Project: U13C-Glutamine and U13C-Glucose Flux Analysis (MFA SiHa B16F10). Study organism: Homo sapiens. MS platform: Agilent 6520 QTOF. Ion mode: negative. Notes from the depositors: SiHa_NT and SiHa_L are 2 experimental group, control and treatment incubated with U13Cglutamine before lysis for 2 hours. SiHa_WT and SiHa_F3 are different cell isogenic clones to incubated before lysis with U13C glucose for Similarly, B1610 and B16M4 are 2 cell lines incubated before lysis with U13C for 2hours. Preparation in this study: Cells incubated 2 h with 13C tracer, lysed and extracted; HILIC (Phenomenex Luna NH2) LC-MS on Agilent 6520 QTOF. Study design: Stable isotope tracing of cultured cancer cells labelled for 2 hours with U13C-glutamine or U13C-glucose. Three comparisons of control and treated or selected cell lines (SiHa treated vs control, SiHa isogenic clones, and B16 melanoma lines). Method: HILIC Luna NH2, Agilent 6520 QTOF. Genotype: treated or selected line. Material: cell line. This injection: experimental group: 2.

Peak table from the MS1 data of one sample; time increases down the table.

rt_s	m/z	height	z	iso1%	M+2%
686	221.052	2.4e3	-	-	-
686	462.921	1.4e3	-	-	-
686	177.982	1.3e3	-	-	-
686	380.928	1.2e3	-	-	-
686	155.061	1.2e3	-	-	-
687	165.039	1.9e3	-	-	-
688	336.961	1.3e3	-	-	-
690	556.943	1.1e3	-	-	-
691	522.934	2.3e3	-	-	-
691	99.006	2.1e3	-	-	-
691	544.912	1.5e3	-	-	-
691	116.071	1.2e3	-	-	-
691	412.992	1.1e3	-	-	-
692	384.951	1.5e3	-	-	-
692	650.888	1.2e3	-	-	-
692	706.831	1.0e3	-	-	-
694	626.906	1.3e3	-	-	-
694	418.959	9.4e2	-	-	-
695	650.870	1.1e3	-	-	-
695	715.026	1.1e3	-	-	-
696	192.069	1.1e3	-	-	-
697	177.984	1.6e3	-	-	-
697	396.960	9.8e2	-	-	-
697	638.939	9.6e2	-	-	-
698	544.924	2.0e3	-	-	-
698	320.969	1.2e3	-	-	-
698	704.866	9.8e2	-	-	-
698	714.938	9.7e2	-	-	-
699	774.960	1.1e3	-	-	-
700	715.036	1.4e3	-	-	-
700	792.882	1.2e3	-	-	-
701	211.076	1.1e3	-	-	-
701	446.958	9.9e2	-	-	-
701	540.907	9.5e2	-	-	-
702	465.174	2.2e3	-	-	-
702	710.886	1.8e3	-	-	-
702	548.951	1.3e3	-	-	-
703	550.941	1.7e3	-	-	-
703	389.030	9.8e2	-	-	-
704	633.025	3.0e3	-	-	-
704	470.030	1.9e3	-	-	-
704	474.939	1.7e3	-	-	-
704	650.881	1.4e3	-	-	-
704	118.969	1.3e3	-	-	-
704	247.984	1.3e3	-	-	-
705	194.940	1.8e3	-	-	-
705	652.860	1.3e3	-	-	-
705	396.969	1.1e3	-	-	-
705	533.982	1.0e3	-	-	-
706	598.951	3.2e3	1	23	-
706	127.001	2.9e3	-	-	-
706	411.989	2.9e3	-	-	-
706	451.159	1.5e3	-	-	-
706	632.941	1.4e3	-	-	-
706	402.993	1.2e3	-	-	-
706	610.944	9.8e2	-	-	-
706	339.048	9.5e2	-	-	-
706	704.871	9.3e2	-	-	-
707	412.996	1.4e3	-	-	-
707	120.038	1.1e3	-	-	-
707	528.954	9.4e2	-	-	-
708	422.992	3.2e3	-	-	-
708	626.911	1.3e3	-	-	-
708	716.922	1.3e3	-	-	-
708	289.067	1.2e3	-	-	-
709	143.021	2.5e3	-	-	-
709	591.003	1.6e3	-	-	-
709	259.112	1.4e3	-	-	-
709	622.885	1.4e3	-	-	-
710	696.981	2.1e3	-	-	-
710	526.977	1.6e3	-	-	-
710	556.940	1.6e3	-	-	-
710	552.032	1.3e3	-	-	-
711	522.939	2.7e3	-	-	-
711	466.957	1.4e3	-	-	-
712	680.955	2.6e3	-	-	-
712	568.884	1.1e3	-	-	-
712	494.996	1.0e3	-	-	-
713	710.895	1.8e3	1	34	-
713	468.941	1.6e3	-	-	-
713	715.030	1.5e3	-	-	-
714	258.986	3.3e3	-	-	-
714	193.054	1.7e3	-	-	-
714	632.941	1.5e3	-	-	-
714	626.903	1.5e3	-	-	-
714	732.880	1.4e3	-	-	-
714	546.900	1.2e3	-	-	-
714	389.028	1.1e3	-	-	-
715	692.963	1.2e3	-	-	-
715	478.971	9.8e2	-	-	-
716	734.871	1.6e3	-	-	-
716	336.963	1.3e3	-	-	-
717	306.026	3.0e3	-	-	-
717	575.994	1.7e3	-	-	-
717	224.022	1.6e3	-	-	-
717	330.994	1.5e3	-	-	-
718	235.180	1.8e3	-	-	-
718	386.939	1.8e3	-	-	-
718	604.936	1.8e3	-	-	-
718	194.938	1.5e3	-	-	-
